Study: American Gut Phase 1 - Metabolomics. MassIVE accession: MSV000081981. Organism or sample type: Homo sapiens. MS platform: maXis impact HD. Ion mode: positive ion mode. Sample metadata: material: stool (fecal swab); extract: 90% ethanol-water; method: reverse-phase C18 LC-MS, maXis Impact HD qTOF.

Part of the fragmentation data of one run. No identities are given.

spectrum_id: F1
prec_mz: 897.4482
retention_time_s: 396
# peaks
537.3162: 6.4%
597.3382: 8.0%
657.3598: 7.6%
717.3793: 8.6%
777.4009: 9.1%
835.4505: 6.6%
837.4279: 16.8%
838.4252: 5.8%
895.4631: 35.3%
897.4476: 100.0%
$$$$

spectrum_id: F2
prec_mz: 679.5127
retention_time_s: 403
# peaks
321.2381: 18.5%
322.2431: 5.9%
381.2603: 100.0%
382.2637: 23.0%
$$$$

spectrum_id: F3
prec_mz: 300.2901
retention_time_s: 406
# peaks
81.0705: 7.0%
83.0855: 8.9%
95.0837: 7.4%
141.1247: 9.7%
253.2517: 6.9%
258.2825: 7.7%
263.2353: 7.9%
281.2412: 8.3%
283.2628: 9.1%
300.2882: 100.0%
$$$$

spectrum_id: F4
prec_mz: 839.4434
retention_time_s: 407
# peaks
539.3353: 12.9%
599.3599: 16.0%
659.3829: 13.6%
719.4006: 9.6%
779.4169: 14.7%
780.4233: 6.7%
835.4443: 8.1%
836.4500: 8.2%
837.4632: 32.4%
839.4428: 100.0%
$$$$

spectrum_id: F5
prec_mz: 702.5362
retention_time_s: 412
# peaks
89.0594: 10.8%
133.0867: 11.2%
361.2709: 100.0%
362.2740: 29.0%
363.2794: 5.8%
685.5018: 5.6%
699.4302: 4.7%
702.5352: 50.3%
$$$$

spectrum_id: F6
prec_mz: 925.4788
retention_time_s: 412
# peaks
565.3486: 9.0%
625.3719: 8.1%
685.3969: 9.5%
745.4111: 9.0%
805.4377: 9.2%
863.4730: 7.8%
865.4618: 13.3%
866.4506: 11.4%
923.4990: 40.9%
925.4808: 100.0%
$$$$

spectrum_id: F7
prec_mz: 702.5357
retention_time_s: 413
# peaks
89.0583: 14.4%
133.0873: 13.6%
177.1100: 13.1%
357.2842: 7.3%
361.2708: 100.0%
362.2755: 34.4%
685.5006: 18.0%
699.4417: 7.4%
699.4937: 8.7%
702.5388: 94.7%
$$$$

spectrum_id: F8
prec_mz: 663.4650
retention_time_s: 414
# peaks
285.2553: 5.6%
405.2981: 4.4%
465.3149: 4.7%
487.2996: 5.6%
525.3427: 3.9%
547.3209: 5.1%
585.3624: 9.5%
607.3447: 8.3%
660.5146: 3.7%
663.4650: 100.0%
$$$$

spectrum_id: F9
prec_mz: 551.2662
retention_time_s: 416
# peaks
171.1360: 6.3%
189.1494: 3.8%
255.2303: 10.2%
387.3086: 5.5%
421.2043: 5.1%
435.2148: 7.0%
463.2118: 5.6%
509.2593: 4.1%
523.2672: 4.6%
551.2662: 100.0%
$$$$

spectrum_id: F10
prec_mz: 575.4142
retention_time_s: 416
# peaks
109.0994: 2.0%
133.0861: 2.7%
161.1288: 1.8%
259.2411: 6.6%
291.2326: 1.9%
439.3042: 3.6%
499.3246: 4.9%
519.3347: 1.8%
573.3573: 2.8%
575.4147: 100.0%
$$$$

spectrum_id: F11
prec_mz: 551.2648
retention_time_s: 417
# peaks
133.0840: 3.9%
255.2316: 6.5%
387.3096: 4.8%
407.2238: 4.4%
408.2257: 3.7%
421.2033: 5.9%
435.2173: 5.8%
509.2562: 6.3%
523.2706: 5.9%
551.2659: 100.0%
$$$$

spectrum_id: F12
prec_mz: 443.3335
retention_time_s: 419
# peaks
149.0935: 1.5%
165.0904: 15.0%
182.0793: 1.8%
203.1057: 2.2%
205.0967: 1.2%
423.3633: 1.3%
425.3378: 3.1%
427.3524: 2.6%
441.3373: 1.7%
443.3341: 100.0%
$$$$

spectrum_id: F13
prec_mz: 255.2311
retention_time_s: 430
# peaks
81.0706: 41.2%
85.0635: 47.1%
93.0684: 82.4%
97.0648: 58.8%
101.0615: 58.8%
121.0974: 51.5%
155.1785: 42.7%
219.2092: 63.2%
242.1835: 44.1%
255.2323: 100.0%
$$$$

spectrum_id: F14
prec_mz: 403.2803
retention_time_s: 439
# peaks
125.0895: 3.0%
153.1439: 2.5%
171.1362: 8.2%
181.1563: 4.1%
189.1456: 4.0%
199.1647: 6.2%
269.1921: 2.7%
401.2704: 3.7%
401.3413: 13.8%
403.2817: 100.0%
$$$$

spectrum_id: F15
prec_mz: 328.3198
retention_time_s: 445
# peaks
87.0254: 10.9%
105.0741: 11.6%
109.0993: 9.6%
111.1150: 10.7%
207.1143: 10.0%
282.2846: 9.8%
310.3059: 15.1%
311.2883: 9.3%
326.3091: 9.1%
328.3218: 100.0%
$$$$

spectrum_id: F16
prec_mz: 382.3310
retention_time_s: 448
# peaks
85.1006: 4.7%
111.1125: 6.5%
118.0862: 100.0%
119.0928: 11.7%
120.0847: 4.5%
132.1002: 11.5%
303.2697: 7.8%
336.3221: 9.0%
364.3204: 11.7%
382.3359: 54.2%
$$$$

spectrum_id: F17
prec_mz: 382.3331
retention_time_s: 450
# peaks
97.0625: 6.1%
109.1029: 5.6%
118.0851: 100.0%
135.1147: 9.0%
151.1485: 7.9%
163.1485: 8.6%
174.1380: 6.8%
336.3285: 7.4%
364.3228: 6.9%
382.3313: 47.5%
$$$$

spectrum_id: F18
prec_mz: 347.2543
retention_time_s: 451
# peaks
105.0457: 5.1%
163.1122: 5.1%
177.0741: 5.6%
183.1329: 7.7%
240.1823: 6.0%
287.2702: 5.6%
329.1145: 7.1%
330.3118: 3.9%
347.2558: 100.0%
$$$$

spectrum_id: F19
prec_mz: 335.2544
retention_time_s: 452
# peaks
91.0523: 9.9%
151.1134: 8.3%
163.1546: 6.1%
187.1514: 6.1%
237.1646: 7.7%
268.2901: 5.4%
286.2060: 9.3%
333.2289: 6.7%
333.3366: 13.1%
335.2557: 100.0%
$$$$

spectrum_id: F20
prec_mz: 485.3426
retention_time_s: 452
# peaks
132.0873: 53.2%
179.1367: 51.6%
239.2003: 72.6%
283.2170: 54.8%
283.2628: 56.4%
325.1566: 53.2%
385.3021: 58.1%
422.3778: 66.1%
427.3492: 100.0%
483.3893: 62.9%
$$$$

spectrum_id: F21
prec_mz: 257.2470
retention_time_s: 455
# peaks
79.0524: 4.8%
81.0677: 4.1%
85.1015: 9.7%
89.0564: 8.6%
97.0992: 7.0%
103.0747: 8.3%
129.0885: 8.4%
201.1794: 6.5%
240.1541: 4.5%
257.2481: 100.0%
$$$$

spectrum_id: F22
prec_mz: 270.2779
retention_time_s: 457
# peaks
85.1008: 1.8%
88.0722: 1.2%
91.8783: 1.1%
107.0841: 1.2%
147.1126: 1.4%
200.1997: 1.4%
267.8051: 1.3%
268.2946: 1.0%
270.2790: 100.0%
$$$$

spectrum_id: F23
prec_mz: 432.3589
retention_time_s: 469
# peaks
98.9834: 26.5%
138.0724: 7.5%
151.0735: 34.8%
166.0871: 14.0%
191.1083: 13.6%
232.9910: 7.5%
414.3488: 100.0%
415.3495: 38.3%
416.3466: 7.5%
432.3589: 8.2%
$$$$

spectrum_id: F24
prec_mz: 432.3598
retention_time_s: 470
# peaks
98.9833: 18.1%
123.0806: 8.2%
123.1147: 8.1%
151.0720: 35.2%
152.0816: 7.5%
165.0883: 8.2%
413.3391: 7.3%
414.3494: 100.0%
415.3521: 26.5%
432.3586: 7.0%
$$$$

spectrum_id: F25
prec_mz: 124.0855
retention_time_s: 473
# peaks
83.0600: 10.1%
124.0857: 100.0%
$$$$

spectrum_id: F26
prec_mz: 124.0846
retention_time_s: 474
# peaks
83.0582: 7.5%
124.0859: 100.0%
$$$$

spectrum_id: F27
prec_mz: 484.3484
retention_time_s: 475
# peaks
81.0687: 82.8%
157.1230: 98.3%
173.1523: 93.1%
221.2251: 63.8%
243.1803: 82.8%
301.1884: 68.9%
312.2595: 63.8%
333.1916: 100.0%
481.3580: 72.4%
482.3491: 79.3%
$$$$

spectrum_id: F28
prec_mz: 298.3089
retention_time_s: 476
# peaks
256.2634: 100.0%
257.2680: 15.6%
258.2793: 5.0%
298.3104: 58.6%
$$$$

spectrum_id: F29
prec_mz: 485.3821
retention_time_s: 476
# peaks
81.0676: 10.9%
113.1282: 6.2%
185.1344: 7.6%
266.7101: 6.6%
290.1618: 7.2%
301.7177: 6.4%
410.7434: 8.0%
433.2342: 7.2%
468.3464: 10.1%
485.3859: 100.0%
$$$$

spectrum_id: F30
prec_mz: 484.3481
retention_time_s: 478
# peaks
87.0444: 57.1%
89.0564: 94.6%
101.0969: 53.6%
115.0775: 51.8%
116.1130: 51.8%
123.1188: 62.5%
167.1802: 53.6%
214.1577: 100.0%
230.1125: 53.6%
338.3425: 51.8%
$$$$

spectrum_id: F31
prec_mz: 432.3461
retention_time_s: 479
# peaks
98.9837: 16.0%
138.0553: 13.2%
151.0725: 61.0%
152.0769: 7.2%
166.0487: 100.0%
167.0491: 7.8%
191.1056: 22.7%
205.1210: 8.1%
386.3464: 7.6%
432.3507: 82.6%
$$$$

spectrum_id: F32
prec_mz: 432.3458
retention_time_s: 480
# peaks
98.9825: 10.4%
138.0526: 7.8%
151.0739: 16.0%
166.0491: 100.0%
167.0496: 6.5%
432.3485: 70.8%
$$$$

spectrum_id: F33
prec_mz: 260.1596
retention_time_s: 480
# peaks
146.0576: 8.5%
147.0676: 7.4%
160.0813: 2.2%
175.0617: 16.7%
176.0527: 2.1%
204.0986: 3.2%
207.0688: 2.4%
243.2341: 2.6%
258.2764: 2.5%
260.1635: 100.0%
$$$$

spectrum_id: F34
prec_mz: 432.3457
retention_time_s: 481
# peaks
98.9824: 8.9%
138.0550: 11.9%
151.0754: 5.2%
166.0483: 100.0%
166.0847: 9.6%
167.0511: 10.3%
432.3482: 63.6%
$$$$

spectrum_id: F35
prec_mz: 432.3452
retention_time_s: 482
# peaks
98.9828: 7.8%
120.0829: 8.6%
138.0531: 12.4%
166.0482: 100.0%
166.0869: 12.9%
167.0537: 7.6%
311.2910: 4.9%
432.3463: 61.5%
$$$$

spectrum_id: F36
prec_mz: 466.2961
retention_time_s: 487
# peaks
135.1355: 8.5%
177.1269: 8.1%
276.1223: 13.0%
341.2770: 9.2%
342.2891: 10.5%
367.1778: 8.7%
406.2926: 11.7%
463.3093: 9.6%
463.3494: 12.6%
466.2991: 100.0%
$$$$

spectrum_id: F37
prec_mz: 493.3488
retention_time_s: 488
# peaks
98.9835: 17.3%
125.1402: 10.2%
157.1070: 9.4%
221.1638: 8.4%
373.3158: 9.7%
433.3316: 21.5%
434.3317: 8.4%
455.3967: 17.8%
491.3341: 13.4%
493.3513: 100.0%
$$$$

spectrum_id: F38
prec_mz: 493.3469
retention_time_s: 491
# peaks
85.1014: 6.1%
98.9823: 16.2%
133.0867: 7.5%
219.1726: 6.0%
243.1611: 5.8%
373.3079: 7.3%
433.3280: 13.1%
434.3485: 6.5%
491.3326: 6.1%
493.3527: 100.0%
$$$$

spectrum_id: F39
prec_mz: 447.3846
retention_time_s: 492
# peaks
111.1161: 4.6%
149.0955: 4.2%
165.0898: 100.0%
166.0921: 8.1%
191.1072: 4.1%
205.1235: 4.8%
427.3579: 16.8%
428.3627: 10.1%
429.3646: 4.5%
445.3695: 13.7%
$$$$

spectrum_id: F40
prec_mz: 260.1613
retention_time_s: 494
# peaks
133.0551: 1.4%
147.0671: 2.0%
162.0568: 2.3%
174.0542: 2.1%
175.0621: 22.0%
176.0673: 5.0%
188.0692: 8.5%
213.8636: 1.9%
258.2460: 2.7%
260.1645: 100.0%
$$$$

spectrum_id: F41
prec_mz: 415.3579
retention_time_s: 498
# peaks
119.0826: 11.5%
131.0871: 10.3%
145.0671: 9.1%
147.0971: 10.3%
163.1436: 11.2%
237.1751: 12.1%
293.3252: 9.4%
397.3307: 12.7%
413.3803: 19.1%
415.3531: 100.0%
$$$$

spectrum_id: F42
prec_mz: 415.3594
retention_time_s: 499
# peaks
119.0867: 8.7%
147.1139: 10.2%
161.1337: 9.5%
174.1356: 14.7%
189.1608: 13.9%
237.1276: 8.2%
397.3522: 10.4%
400.3272: 15.0%
413.1348: 8.5%
415.3570: 100.0%
$$$$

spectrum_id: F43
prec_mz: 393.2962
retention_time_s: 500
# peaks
81.0691: 4.7%
89.0567: 8.3%
93.0698: 5.9%
94.0424: 5.6%
109.1015: 13.1%
176.9865: 6.0%
343.3343: 6.2%
391.2588: 6.8%
391.3052: 9.5%
393.3018: 100.0%
$$$$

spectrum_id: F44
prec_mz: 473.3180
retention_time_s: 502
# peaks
249.0663: 69.6%
250.0637: 11.9%
305.1311: 68.9%
306.1304: 15.9%
361.1892: 100.0%
362.1974: 29.8%
417.2567: 85.4%
418.2586: 19.3%
471.3307: 22.0%
473.3197: 95.6%
$$$$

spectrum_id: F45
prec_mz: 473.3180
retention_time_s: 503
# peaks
249.0663: 46.8%
250.0696: 9.2%
291.3073: 10.9%
305.1270: 56.1%
361.1918: 91.9%
362.1945: 17.8%
417.2529: 63.9%
418.2573: 27.0%
471.3357: 10.5%
473.3200: 100.0%
$$$$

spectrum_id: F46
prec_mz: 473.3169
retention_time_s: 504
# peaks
95.0852: 7.6%
173.0333: 8.1%
249.0671: 49.1%
305.1331: 26.6%
361.1917: 98.3%
362.1942: 8.3%
417.2560: 73.0%
418.2559: 12.5%
471.3286: 13.2%
473.3176: 100.0%
$$$$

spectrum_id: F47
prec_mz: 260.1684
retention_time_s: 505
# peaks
147.0655: 11.7%
170.0827: 7.7%
174.9671: 7.4%
175.0603: 100.0%
176.0255: 10.7%
176.0651: 9.4%
188.0669: 24.8%
189.0526: 10.0%
230.1216: 9.0%
241.8835: 7.7%
$$$$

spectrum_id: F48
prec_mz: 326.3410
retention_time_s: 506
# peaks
87.0418: 6.8%
131.0834: 4.4%
135.1162: 4.2%
173.1309: 5.4%
282.3315: 4.4%
284.2904: 86.9%
285.3019: 6.4%
286.3226: 7.1%
324.3243: 7.3%
326.3437: 100.0%
$$$$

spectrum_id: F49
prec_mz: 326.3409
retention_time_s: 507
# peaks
85.1021: 4.7%
97.0980: 4.7%
159.1164: 4.8%
179.1427: 4.3%
212.2457: 4.4%
284.2946: 100.0%
285.3008: 11.6%
310.2674: 5.0%
324.3178: 8.4%
326.3413: 65.9%
$$$$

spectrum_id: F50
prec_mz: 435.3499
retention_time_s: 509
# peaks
98.9832: 100.0%
100.9928: 5.9%
179.0041: 4.5%
191.1046: 16.6%
192.1058: 5.9%
214.9837: 4.9%
267.1641: 5.3%
433.3007: 14.2%
433.3617: 6.8%
435.3448: 49.0%
$$$$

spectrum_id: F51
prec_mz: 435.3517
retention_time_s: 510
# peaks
98.9831: 100.0%
116.9927: 5.8%
164.0833: 5.9%
189.0879: 7.9%
190.0933: 6.8%
191.1058: 5.5%
267.1670: 5.1%
433.2998: 18.2%
433.3688: 10.4%
435.3511: 27.0%
$$$$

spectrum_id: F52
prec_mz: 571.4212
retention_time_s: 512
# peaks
115.1092: 56.6%
117.0875: 57.8%
133.1017: 33.3%
173.1510: 100.0%
185.1308: 38.1%
214.1535: 34.9%
231.1942: 32.9%
476.3593: 33.6%
568.4276: 73.3%
569.4222: 68.9%
$$$$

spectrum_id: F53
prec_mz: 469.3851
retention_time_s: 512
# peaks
109.0986: 7.0%
175.1023: 5.2%
223.1609: 4.3%
239.1614: 4.2%
240.1571: 4.1%
466.2929: 4.1%
466.5379: 15.5%
467.2935: 8.3%
467.5382: 4.1%
469.3863: 100.0%
$$$$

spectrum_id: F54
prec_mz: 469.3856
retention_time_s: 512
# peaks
163.1449: 2.9%
187.1222: 2.7%
450.3423: 2.7%
454.4172: 2.7%
466.2968: 5.6%
466.4393: 2.9%
466.5289: 7.2%
467.3081: 5.3%
467.3900: 3.1%
469.3854: 100.0%
$$$$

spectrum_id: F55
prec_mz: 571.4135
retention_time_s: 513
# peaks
81.0321: 41.6%
115.1102: 29.4%
117.0889: 33.5%
145.0986: 25.7%
173.1535: 40.3%
175.1324: 25.9%
185.1320: 41.4%
214.1515: 24.3%
568.4282: 100.0%
569.4268: 78.4%
$$$$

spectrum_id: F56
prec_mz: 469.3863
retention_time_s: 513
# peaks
85.1017: 6.4%
126.0207: 5.2%
167.1436: 4.1%
177.1213: 4.8%
270.2544: 4.2%
272.1326: 4.1%
467.2967: 14.1%
467.3367: 4.2%
467.5351: 9.1%
469.3875: 100.0%
$$$$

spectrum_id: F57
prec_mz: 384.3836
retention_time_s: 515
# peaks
85.1007: 6.5%
113.0636: 6.7%
205.1902: 13.2%
328.2748: 9.1%
338.3536: 11.1%
340.3498: 7.2%
366.3910: 7.7%
367.3634: 12.0%
368.3565: 7.7%
384.3841: 100.0%
$$$$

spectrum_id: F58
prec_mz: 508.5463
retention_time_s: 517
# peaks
89.0583: 7.5%
101.0975: 5.2%
115.0750: 8.1%
117.0908: 6.6%
232.1276: 5.2%
239.1561: 5.1%
256.2590: 6.9%
322.2444: 5.1%
331.2080: 7.6%
508.5424: 100.0%
$$$$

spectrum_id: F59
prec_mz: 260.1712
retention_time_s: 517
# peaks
83.0878: 7.3%
131.0856: 7.3%
132.0421: 7.6%
146.0570: 6.4%
147.0706: 16.1%
175.0621: 100.0%
176.0704: 8.5%
188.0733: 19.0%
189.0858: 8.5%
258.1456: 6.7%
$$$$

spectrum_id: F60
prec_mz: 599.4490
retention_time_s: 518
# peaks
81.0295: 8.3%
115.1111: 6.1%
123.1155: 9.4%
133.0941: 6.1%
145.0996: 9.7%
173.1549: 9.8%
279.2359: 10.6%
281.2433: 8.6%
429.2811: 8.8%
599.4491: 100.0%
$$$$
